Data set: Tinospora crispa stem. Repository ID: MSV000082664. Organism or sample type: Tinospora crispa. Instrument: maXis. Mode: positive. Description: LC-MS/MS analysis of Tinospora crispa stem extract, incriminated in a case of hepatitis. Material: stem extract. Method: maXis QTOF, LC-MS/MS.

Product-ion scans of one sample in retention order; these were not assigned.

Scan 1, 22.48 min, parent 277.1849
107.086 21
150.099 23
159.079 21
159.116 48
161.094 39
169.935 30
179.107 51
213.006 22
219.136 24
235.169 100

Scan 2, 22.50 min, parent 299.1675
97.066 34
103.075 50
109.101 47
110.976 26
116.053 84
117.091 95
123.002 32
131.108 41
148.024 100
149.136 25

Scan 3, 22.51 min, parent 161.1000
91.052 48
97.993 15
105.070 59
106.071 23
115.052 53
116.929 31
121.065 63
131.049 100
133.100 29
145.064 94

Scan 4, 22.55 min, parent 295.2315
105.034 30
116.053 100
119.084 39
122.031 43
129.095 30
133.061 32
161.101 30
162.099 48
166.860 27
206.869 31

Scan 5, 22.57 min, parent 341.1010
103.077 45
105.037 66
121.101 48
152.064 88
153.067 59
165.069 100
166.078 60
167.086 66
229.041 71
299.292 52

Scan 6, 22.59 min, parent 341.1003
91.053 30
121.102 30
152.062 100
165.072 40
166.074 43
185.029 22
247.052 38
259.059 29
299.289 42
341.096 70

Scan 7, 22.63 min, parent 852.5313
476.138 30
637.426 24
654.437 50
655.434 34
658.431 28
672.455 100
673.457 33
690.457 66
691.460 46
697.711 26

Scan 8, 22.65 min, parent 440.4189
228.906 15
283.263 71
284.264 31
300.289 30
317.841 19
320.827 21
336.914 17
340.319 100
341.274 20
426.005 26

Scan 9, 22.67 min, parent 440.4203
123.115 13
283.262 71
284.265 32
300.292 37
326.787 13
340.321 100
341.265 23
341.324 55
349.235 15
426.017 14

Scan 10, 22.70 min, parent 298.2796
97.101 33
105.068 23
115.978 15
116.053 100
117.090 20
121.101 39
148.029 19
163.176 16
176.936 16
192.897 16

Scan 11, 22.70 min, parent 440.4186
157.085 22
214.922 14
268.813 14
283.262 100
300.289 16
340.320 96
341.322 31
385.174 14
412.355 15
426.011 17

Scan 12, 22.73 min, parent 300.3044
95.084 58
97.099 47
103.074 100
105.018 48
109.100 41
111.117 52
117.095 40
121.100 37
184.842 38
222.977 54

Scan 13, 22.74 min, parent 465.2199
223.912 15
283.929 15
313.015 19
365.147 63
369.139 15
374.219 16
383.155 17
401.167 65
419.179 100
437.187 40

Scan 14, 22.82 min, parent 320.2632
105.017 32
107.906 33
116.053 54
130.076 34
135.028 100
137.009 34
151.024 51
160.902 40
163.112 33
196.860 42

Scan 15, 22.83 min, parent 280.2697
95.089 37
105.069 44
123.115 42
125.123 34
149.024 100
149.061 32
156.887 37
195.098 35
220.959 31
251.082 33

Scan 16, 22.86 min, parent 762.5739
265.166 66
409.926 69
412.778 62
438.802 79
451.154 67
481.076 64
489.815 64
547.338 100
613.567 66
745.536 62

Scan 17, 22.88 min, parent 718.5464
133.086 100
307.379 53
403.326 50
468.249 57
481.285 50
485.292 52
519.089 45
530.812 49
544.681 47
549.454 45

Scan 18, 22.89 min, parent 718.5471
133.084 100
142.094 32
265.162 32
283.177 40
322.752 31
324.904 33
400.348 45
494.726 38
524.219 36
541.831 35

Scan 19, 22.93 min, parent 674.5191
133.086 100
141.164 34
177.111 33
265.161 44
346.851 30
354.902 28
371.164 40
415.264 28
523.679 42
540.689 28

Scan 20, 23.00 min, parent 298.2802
95.090 48
97.067 36
103.075 43
107.085 42
109.103 47
116.053 100
117.093 50
148.025 75
166.862 39
174.855 35

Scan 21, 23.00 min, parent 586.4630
133.086 100
177.109 32
274.879 28
350.038 36
357.148 31
371.226 51
379.879 30
405.067 28
453.243 38
477.745 33

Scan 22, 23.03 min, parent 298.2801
91.051 31
93.069 40
94.074 33
95.085 61
103.076 34
109.100 42
116.053 100
117.091 33
121.102 39
280.262 54

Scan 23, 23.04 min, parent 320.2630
125.057 40
135.031 70
155.002 36
199.099 37
204.858 36
238.964 40
239.131 100
240.135 40
275.161 35
294.170 36

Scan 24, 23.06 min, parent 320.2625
92.949 27
144.884 25
153.003 28
178.945 29
184.835 24
229.904 29
239.132 37
257.143 27
275.156 100
279.169 23

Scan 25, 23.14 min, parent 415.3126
89.059 80
105.071 78
140.066 80
189.047 96
232.929 100
250.803 82
284.761 82
303.146 84
307.174 78
375.195 82

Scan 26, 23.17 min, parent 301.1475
103.075 100
105.017 43
107.085 42
111.871 34
115.076 36
131.106 51
149.939 40
151.024 60
184.829 44
259.999 35

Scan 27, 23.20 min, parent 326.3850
98.983 18
113.988 10
121.012 9
127.056 10
129.022 10
133.926 10
184.208 12
186.221 100
186.827 14
187.223 24

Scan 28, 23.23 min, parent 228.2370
88.078 19
97.101 20
102.092 100
109.102 18
116.107 66
116.971 21
143.079 18
143.972 18
145.101 21
157.101 27

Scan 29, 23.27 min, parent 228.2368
95.048 13
99.080 24
100.074 11
100.931 11
102.092 100
107.086 21
116.107 38
128.955 12
130.122 36
228.233 65

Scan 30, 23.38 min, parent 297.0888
103.076 100
107.085 46
116.052 38
117.046 37
121.063 31
148.025 82
149.133 32
214.867 32
230.814 28
267.001 41

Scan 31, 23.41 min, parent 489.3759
189.884 10
210.111 100
211.113 17
283.043 10
343.088 10
383.156 32
402.168 11
420.183 11
437.184 14
487.362 30

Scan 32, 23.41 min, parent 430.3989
232.807 10
275.858 10
303.881 11
311.293 100
312.300 37
326.774 10
347.758 11
351.132 12
358.846 11
371.158 11

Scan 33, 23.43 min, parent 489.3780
210.111 100
211.111 15
280.091 9
291.831 10
302.244 14
401.159 10
416.869 10
419.175 29
420.176 11
487.358 18

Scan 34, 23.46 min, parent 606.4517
223.154 34
282.275 72
300.296 55
350.194 100
351.113 31
351.200 70
358.212 31
360.871 45
402.832 45
404.901 33

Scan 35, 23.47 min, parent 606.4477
248.805 20
282.274 19
300.288 60
301.295 33
348.179 28
350.196 100
410.214 19
436.716 18
441.299 19
588.420 45

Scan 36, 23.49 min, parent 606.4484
300.293 100
322.754 31
330.831 33
350.194 81
351.200 48
354.171 33
435.908 33
501.008 31
588.427 42
589.420 49

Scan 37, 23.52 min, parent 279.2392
95.085 11
109.102 11
121.029 21
121.100 9
131.087 10
147.115 7
149.024 100
154.896 13
156.896 6
165.165 7

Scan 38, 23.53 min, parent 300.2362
95.086 29
97.066 27
103.074 100
104.078 28
117.090 58
131.105 39
150.020 28
174.897 27
179.891 29
244.841 28

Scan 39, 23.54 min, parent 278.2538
95.085 11
107.085 14
117.072 8
121.027 9
123.118 11
133.101 8
145.101 7
149.023 100
150.035 8
156.887 9

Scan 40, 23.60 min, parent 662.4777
185.083 45
272.803 49
300.288 40
319.043 40
406.223 100
464.752 40
465.825 45
571.499 41
644.446 79
644.574 40

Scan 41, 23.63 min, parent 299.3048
95.086 100
103.075 88
116.052 96
117.092 77
131.106 77
149.130 54
175.110 40
202.803 40
213.081 41
258.990 43

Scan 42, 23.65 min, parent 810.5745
177.110 54
228.924 37
301.139 37
308.765 33
387.243 35
504.798 44
526.258 36
630.130 34
695.625 36
793.535 100

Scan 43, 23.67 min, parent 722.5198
133.088 67
214.916 39
291.235 95
292.236 82
361.862 35
477.424 36
537.662 38
577.645 33
705.484 57
706.485 100

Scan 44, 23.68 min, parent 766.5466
133.081 19
265.162 14
291.233 100
335.259 27
439.761 15
471.119 16
488.054 12
511.231 15
575.511 16
661.457 17

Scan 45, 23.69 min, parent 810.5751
177.113 69
263.235 47
291.229 76
333.251 53
463.711 47
480.091 54
652.025 54
658.088 48
751.994 54
793.530 100

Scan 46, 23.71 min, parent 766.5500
131.070 53
133.085 61
247.207 61
289.255 48
291.228 49
317.251 48
321.039 55
353.219 40
749.504 100
750.503 45

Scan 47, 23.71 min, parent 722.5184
133.087 100
177.112 35
247.206 39
265.162 34
279.157 22
291.230 49
328.942 24
335.259 33
450.923 20
705.475 71

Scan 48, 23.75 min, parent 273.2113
93.069 89
95.087 59
121.101 100
122.128 40
125.096 31
139.114 55
165.977 30
173.926 32
208.946 32
241.161 36

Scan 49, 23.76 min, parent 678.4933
133.088 19
177.114 23
247.206 19
273.223 16
291.232 100
292.231 20
343.134 17
451.675 15
581.675 13
661.460 22

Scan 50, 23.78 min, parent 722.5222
133.087 46
177.114 32
247.205 34
273.224 19
291.230 100
309.191 19
335.256 26
579.339 20
705.478 91
720.535 19

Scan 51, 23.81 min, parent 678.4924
133.085 100
147.078 22
177.114 50
235.136 17
247.204 55
273.222 36
291.230 97
292.234 26
336.261 17
661.454 58

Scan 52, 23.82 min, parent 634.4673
133.085 76
165.091 29
177.111 30
247.204 24
253.143 18
291.231 100
317.247 22
335.254 38
491.287 19
634.460 21

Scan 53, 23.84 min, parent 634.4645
133.086 98
165.089 33
175.096 19
177.110 81
247.207 85
291.235 100
335.257 50
336.264 21
617.418 34
618.429 44

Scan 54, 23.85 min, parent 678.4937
133.086 100
163.108 23
221.139 23
247.206 76
273.221 39
291.236 82
292.239 33
536.318 23
661.454 54
678.488 23

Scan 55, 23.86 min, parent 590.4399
133.086 100
221.137 38
247.210 47
265.165 42
291.232 41
335.259 57
354.226 36
399.276 33
447.265 47
573.395 41

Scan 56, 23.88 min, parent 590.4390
133.087 100
165.088 23
177.112 37
235.134 23
291.231 85
292.235 24
335.263 21
371.163 25
447.263 31
573.396 17

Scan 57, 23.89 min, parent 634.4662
133.084 38
165.090 22
177.112 18
209.116 19
247.204 38
251.202 12
291.233 100
292.238 20
335.260 14
491.287 13

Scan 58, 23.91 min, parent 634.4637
133.085 31
161.095 13
165.089 17
177.114 35
211.135 15
247.210 28
291.231 100
405.252 19
471.713 14
617.428 14

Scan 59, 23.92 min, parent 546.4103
121.064 62
193.015 46
247.208 100
277.147 39
291.236 48
292.232 40
335.391 38
392.924 46
454.746 40
530.375 50

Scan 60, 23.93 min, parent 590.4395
133.084 60
165.094 26
221.136 24
247.206 74
248.214 20
291.232 100
292.242 20
297.169 20
447.261 20
573.395 25
